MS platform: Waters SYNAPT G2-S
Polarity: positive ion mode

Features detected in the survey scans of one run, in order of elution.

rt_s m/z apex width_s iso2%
646 832.2374 7.9e3 59 -
650 296.0657 3.2e5 12 -
650 236.9924 5.4e4 26 -
650 233.1496 2.2e4 12 -
650 295.0935 1.2e4 12 -
650 376.1955 9.6e3 21 -
650 302.1598 8.4e3 21 -
653 258.1102 2.8e6 12 -
653 104.1077 1.4e6 16 -
653 442.9647 1.5e5 12 -
653 184.0737 1.3e5 12 -
653 144.0659 4.6e4 21 -
653 260.1147 2.7e4 25 -
653 145.0616 1.4e4 12 -
653 312.0591 9.9e3 17 -
653 199.0713 9.6e3 21 -
658 306.1547 8.9e5 14 -
658 292.1027 2.9e4 14 -
658 347.1557 2.0e4 12 -
658 231.0975 1.6e4 25 -
658 159.0768 1.6e4 21 -
658 274.0931 1.4e4 25 -
658 145.0499 1.3e4 14 -
658 332.1453 8.4e3 26 -
658 226.0708 7.5e3 14 -
662 350.1805 1.3e5 12 -
662 381.0788 6.0e4 21 8
662 473.1324 1.8e4 17 -
662 388.1725 1.3e4 17 -
662 178.0728 1.1e4 22 -
662 511.0882 9.9e3 17 -
662 380.0941 9.3e3 17 -
662 230.0959 7.5e3 33 -
667 369.2126 6.1e4 22 -
667 344.0852 5.7e4 17 -
667 357.2127 5.2e4 26 -
667 177.0871 2.5e4 17 -
667 306.1288 2.3e4 17 -
667 142.0502 8.6e3 17 -
671 261.1448 4.7e6 17 -
671 348.0701 2.7e6 12 1
671 136.0624 1.1e6 12 -
671 550.1259 8.6e4 14 -
671 186.1061 9.4e3 30 -
676 370.0518 5.8e4 12 -
676 305.1096 4.8e4 12 -
676 349.0996 4.3e4 12 -
676 392.0335 1.2e4 17 -
676 249.1443 1.1e4 16 -
676 405.0084 9.1e3 17 -
679 426.9906 8.0e4 12 -
679 238.9670 5.8e4 12 -
679 164.9303 5.0e4 16 -
679 220.9563 2.5e4 12 -
679 124.9381 1.4e4 21 -
679 234.9977 1.0e4 26 -
679 331.1110 8.4e3 12 -
683 260.1716 5.4e4 16 -
688 128.9540 5.3e5 21 -
688 104.9930 1.5e5 14 -
688 316.9206 1.2e5 17 -
688 186.9957 1.1e5 14 -
688 292.9596 1.1e5 14 -
688 268.9983 5.2e4 14 -
688 234.9178 5.1e4 17 -
688 446.8456 4.4e4 17 -
688 274.9102 4.4e4 22 -
688 398.9232 4.3e4 14 -
688 562.9291 3.7e4 14 -
688 480.9261 3.6e4 14 -
688 668.8927 3.5e4 14 -
688 438.9158 3.3e4 17 -
688 250.9492 3.3e4 17 -
688 605.7913 3.3e4 14 -
688 750.8954 3.2e4 14 -
688 552.8092 3.1e4 17 -
688 356.9128 3.0e4 17 -
688 586.8900 2.9e4 14 -
688 504.8870 2.5e4 17 -
688 422.8842 2.5e4 17 -
688 832.8982 2.2e4 14 -
688 602.9215 2.0e4 14 -
688 610.8511 2.0e4 14 -
688 496.9574 2.0e4 14 -
688 692.8534 2.0e4 14 -
688 520.9184 1.9e4 14 -
688 462.8768 1.9e4 17 -
688 634.8118 1.9e4 17 -
688 626.8825 1.9e4 14 -
688 544.8795 1.8e4 17 -
688 716.8152 1.7e4 14 -
688 658.7732 1.7e4 17 -
688 708.8853 1.6e4 14 -
688 528.8478 1.6e4 17 -
688 764.7374 1.5e4 17 -
688 332.9520 1.5e4 14 -
688 144.9278 1.5e4 26 -
688 740.7758 1.4e4 17 -
688 702.9728 1.4e4 17 -
688 568.8408 1.3e4 17 -
688 674.8044 1.2e4 22 -
688 650.8438 1.2e4 17 -
688 486.8378 1.2e4 22 -
688 687.7924 1.2e4 21 -
688 732.8457 1.1e4 14 -
688 592.8018 1.1e4 17 -
688 414.9536 1.0e4 17 -
688 756.8080 9.0e3 14 -
688 625.7878 8.0e3 17 -
692 186.9123 4.7e4 21 -
692 256.9797 3.4e4 17 -
692 340.8817 3.1e4 22 -
692 142.9483 2.4e4 17 -
692 268.9149 2.3e4 17 -
692 206.9406 1.9e4 17 -
692 228.9226 1.4e4 17 -
692 226.9045 7.7e3 17 -
692 698.7667 7.4e3 17 -
697 365.1050 3.4e4 17 -
705 428.0359 1.8e5 12 -
705 380.0947 9.5e4 16 -
705 244.0789 1.8e4 16 -
705 346.0272 1.2e4 12 -
705 314.9636 1.1e4 12 -
713 364.1210 3.2e5 25 -
713 324.1285 1.8e5 16 -
713 342.1392 1.6e5 13 -
713 511.0952 1.1e5 13 -
713 180.0874 4.7e4 13 -
713 164.9303 3.8e4 21 -
713 684.2049 2.5e4 16 25
713 284.8885 2.0e4 13 -
713 130.0866 1.1e4 13 -
713 266.8778 7.2e3 13 -
718 489.1134 2.5e5 13 -
718 283.0186 5.3e4 14 -
718 702.1269 4.6e4 18 -
718 162.0764 3.4e4 18 -
718 130.0503 3.3e4 18 -
718 265.0084 1.9e4 18 -
718 305.0005 1.1e4 18 -
722 346.0405 1.1e5 18 -
722 112.0510 3.7e4 14 -
722 425.1958 2.1e4 18 -
722 825.7381 8.1e3 21 -
727 305.1452 1.8e4 9 -
727 387.0476 1.4e4 21 -
727 120.9665 1.1e4 18 -
727 465.0500 1.1e4 14 -
730 317.1927 2.3e4 23 -
730 568.1839 1.8e4 21 -
735 239.1504 4.3e5 12 -
735 428.0361 2.1e5 16 2
735 180.0770 1.1e5 12 -
735 450.0178 5.8e4 16 -
735 134.0716 2.1e4 12 -
735 299.0135 1.6e4 12 -
735 314.9638 8.4e3 30 -
739 508.0020 1.1e5 17 -
739 283.0187 4.7e4 12 -
739 529.9834 4.5e4 17 -
739 136.0622 3.4e4 21 -
739 410.0254 1.4e4 30 -
739 130.0867 8.4e3 17 -
743 584.1576 8.6e3 21 -
748 348.0698 2.8e4 17 -
748 657.1214 2.5e4 22 -
748 798.1939 9.4e3 17 -
751 613.1582 5.5e6 12 13
751 484.1159 1.0e6 12 9
751 635.1398 8.2e5 17 11
751 355.0736 4.2e5 12 -
751 651.1134 3.1e5 17 17
751 538.1259 1.4e5 12 -
751 130.0503 1.3e5 17 -
751 595.1475 1.2e5 12 -
751 307.0826 1.2e5 12 -
751 308.0890 6.0e4 17 -
751 231.0435 5.5e4 17 -
751 275.5667 3.8e4 12 -
751 243.0433 2.3e4 17 -
751 550.1261 2.3e4 17 -
751 257.0767 2.2e4 17 -
751 179.0486 1.7e4 17 -
751 177.0331 1.6e4 17 -
760 527.1567 5.3e4 12 -
760 180.0880 3.9e4 25 -
765 543.1307 3.4e4 16 -
765 123.0557 1.3e4 16 -
781 771.2594 1.5e4 12 -
786 184.0737 3.1e6 14 1
786 367.1388 6.7e5 14 -
786 125.0003 1.8e5 14 -
786 104.1075 1.8e5 14 -
786 206.0552 4.6e4 14 -
786 222.0291 3.3e4 17 -
786 146.9820 2.2e4 17 -
786 166.0630 1.6e4 14 -
790 262.0503 3.2e4 17 -
790 778.3825 7.1e3 30 -
